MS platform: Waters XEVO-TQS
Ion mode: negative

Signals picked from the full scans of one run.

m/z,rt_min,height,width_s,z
298.714,0.26,2.8e6,50,-
132.966,0.35,3.9e6,21,-
421.047,0.35,3.2e6,37,-
479.363,0.35,2.8e6,150,-
264.657,0.35,2.5e6,16,-
339.045,0.44,2.5e6,45,-
420.983,0.48,3.6e6,55,-
114.848,0.48,3.2e6,95,-
298.522,0.48,2.5e6,16,-
292.697,0.48,2.5e6,42,-
141.353,0.53,4.1e6,18,-
479.043,0.53,3.3e6,95,-
134.887,0.57,3.3e6,37,-
398.899,0.57,2.6e6,24,-
298.586,0.62,3.4e6,50,-
374.957,0.62,2.7e6,32,-
284.438,0.62,2.7e6,61,-
134.695,0.62,2.7e6,29,-
421.240,0.62,2.7e6,42,-
265.041,0.66,3.5e6,42,-
339.109,0.66,3.2e6,26,-
265.361,0.66,3.1e6,24,-
254.542,0.66,3.0e6,100,-
175.029,0.66,3.0e6,53,-
256.398,0.66,2.9e6,40,-
292.889,0.66,2.9e6,32,-
200.509,0.66,2.8e6,29,-
256.206,0.70,3.7e6,84,-
95.000,0.70,2.9e6,40,-
240.906,0.70,2.4e6,18,-
280.917,0.75,8.3e6,11,-
174.709,0.75,3.5e6,42,-
325.281,0.75,3.2e6,63,-
288.407,0.75,3.0e6,18,-
310.749,0.75,3.0e6,37,-
265.233,0.75,2.5e6,63,-
288.151,0.79,5.7e6,29,-
95.064,0.79,3.4e6,63,-
421.111,0.79,3.2e6,69,-
283.990,0.79,3.0e6,47,-
398.643,0.79,2.9e6,29,-
264.913,0.79,2.7e6,37,-
339.301,0.79,2.4e6,47,-
311.326,0.79,2.4e6,26,-
304.668,0.79,2.4e6,21,-
287.639,0.84,8.1e6,24,-
287.575,0.84,8.0e6,21,-
287.831,0.84,7.9e6,24,-
287.767,0.84,7.1e6,24,-
287.703,0.84,6.6e6,24,-
140.585,0.84,5.0e6,90,-
287.383,0.84,3.7e6,16,-
255.950,0.84,3.3e6,116,-
338.917,0.84,2.5e6,29,-
170.612,0.84,2.5e6,24,-
288.215,0.88,6.9e6,26,-
420.663,0.88,3.4e6,53,-
135.847,0.88,3.2e6,32,-
288.792,0.88,3.1e6,26,-
118.753,0.88,2.9e6,32,-
288.343,0.88,2.9e6,13,-
196.988,0.88,2.7e6,66,-
299.162,0.88,2.7e6,21,-
287.895,0.92,8.2e6,26,-
498.567,0.92,3.6e6,108,-
180.023,0.92,3.5e6,50,-
269.266,0.92,3.4e6,37,-
324.769,0.92,3.0e6,21,-
156.911,0.92,2.8e6,26,-
135.975,0.92,2.8e6,18,-
171.060,0.92,2.7e6,47,-
192.763,0.97,2.9e6,11,-
201.342,0.97,2.8e6,18,-
157.103,0.97,2.6e6,40,-
134.695,1.01,2.9e6,37,-
157.039,1.01,2.7e6,26,-
159.792,1.01,2.7e6,55,-
201.918,1.05,5.3e6,61,-
160.176,1.05,3.3e6,26,-
180.087,1.05,3.2e6,82,-
194.876,1.05,2.7e6,45,-
499.143,1.05,2.7e6,45,-
170.548,1.05,2.6e6,47,-
195.068,1.05,2.4e6,50,-
158.768,1.10,1.3e7,55,-
171.828,1.10,1.3e7,82,-
158.511,1.10,1.2e7,40,-
158.447,1.10,9.2e6,40,-
201.854,1.10,5.9e6,50,-
202.238,1.10,5.0e6,32,-
202.046,1.10,4.5e6,37,-
201.726,1.10,4.3e6,74,-
99.546,1.10,3.5e6,42,-
100.058,1.10,3.3e6,42,-
217.795,1.10,3.2e6,34,-
479.299,1.10,3.0e6,76,-
156.975,1.10,2.5e6,84,-
201.406,1.10,2.4e6,45,-
158.896,1.14,1.6e7,53,-
116.961,1.14,1.4e7,50,-
116.769,1.14,1.3e7,53,-
171.700,1.14,1.2e7,69,-
172.020,1.14,1.2e7,63,-
172.148,1.14,9.4e6,82,-
172.212,1.14,7.9e6,55,-
172.276,1.14,6.4e6,47,-
117.281,1.14,5.3e6,40,-
99.866,1.14,4.8e6,45,-
202.110,1.14,4.4e6,53,-
99.930,1.14,4.0e6,42,-
99.610,1.14,4.0e6,40,-
99.738,1.14,3.6e6,40,-
201.662,1.14,3.5e6,58,-
451.390,1.14,3.0e6,129,-
195.132,1.14,2.9e6,47,-
160.048,1.14,2.6e6,53,-
236.617,1.14,2.5e6,34,-
159.152,1.19,1.3e7,40,-
171.956,1.19,1.3e7,61,-
116.576,1.19,1.2e7,47,-
171.636,1.19,1.1e7,82,-
171.572,1.19,1.0e7,79,-
171.508,1.19,8.5e6,69,-
159.216,1.19,7.8e6,50,-
99.994,1.19,5.0e6,37,-
99.802,1.19,4.0e6,37,-
451.198,1.19,3.6e6,90,-
100.186,1.19,3.4e6,24,-
200.573,1.19,3.2e6,53,-
194.812,1.19,3.2e6,55,-
499.207,1.19,2.8e6,69,-
160.112,1.19,2.8e6,32,-
159.088,1.23,1.5e7,47,-
171.764,1.23,1.5e7,69,-
158.575,1.23,1.5e7,47,-
158.639,1.23,1.4e7,50,-
158.832,1.23,1.4e7,47,-
159.024,1.23,1.3e7,47,-
158.960,1.23,1.3e7,58,-
158.703,1.23,1.3e7,53,-
117.089,1.23,1.3e7,47,-
117.153,1.23,1.1e7,45,-
154.670,1.23,4.3e6,34,-
159.984,1.23,3.4e6,37,-
256.142,1.23,3.4e6,103,-
100.122,1.23,3.3e6,66,-
159.728,1.23,3.3e6,40,-
156.847,1.23,3.2e6,55,-
119.009,1.23,2.9e6,13,-
171.316,1.23,2.7e6,74,-
325.089,1.23,2.6e6,29,-
235.080,1.23,2.4e6,37,-
116.897,1.27,1.5e7,47,-
117.025,1.27,1.4e7,47,-
116.833,1.27,1.3e7,47,-
116.640,1.27,1.1e7,50,-
117.217,1.27,8.8e6,45,-
116.448,1.27,7.1e6,50,-
61.707,1.27,6.6e6,76,-
159.280,1.27,5.9e6,47,-
195.004,1.27,3.6e6,45,-
256.014,1.27,3.4e6,105,-
99.674,1.27,3.3e6,55,-
160.816,1.27,3.2e6,29,-
159.344,1.27,3.2e6,55,-
114.656,1.27,3.1e6,24,-
194.555,1.27,3.0e6,18,-
118.945,1.27,2.8e6,63,-
196.732,1.27,2.5e6,16,-
116.512,1.32,1.0e7,45,-
172.084,1.32,9.9e6,92,-
62.219,1.32,6.5e6,211,-
201.982,1.32,5.4e6,47,-
201.534,1.32,3.8e6,55,-
173.236,1.32,3.6e6,69,-
118.881,1.32,3.2e6,26,-
477.635,1.32,3.2e6,84,-
234.760,1.32,3.2e6,32,-
236.745,1.32,3.0e6,66,-
499.079,1.32,2.9e6,92,-
194.684,1.32,2.7e6,45,-
171.444,1.36,6.9e6,90,-
171.380,1.36,4.9e6,76,-
134.951,1.36,3.4e6,84,-
197.116,1.36,3.2e6,26,-
292.889,1.36,2.9e6,21,-
159.920,1.36,2.8e6,58,-
135.143,1.36,2.7e6,26,-
174.965,1.36,2.6e6,50,-
236.937,1.36,2.6e6,50,-
398.771,1.36,2.5e6,21,-
160.560,1.36,2.4e6,34,-
61.643,1.41,5.9e6,100,-
201.790,1.41,5.4e6,53,-
201.598,1.41,3.9e6,50,-
134.887,1.41,3.6e6,37,-
134.759,1.41,3.3e6,63,-
324.897,1.41,3.2e6,18,-
136.872,1.41,3.0e6,55,-
136.040,1.41,3.0e6,84,-
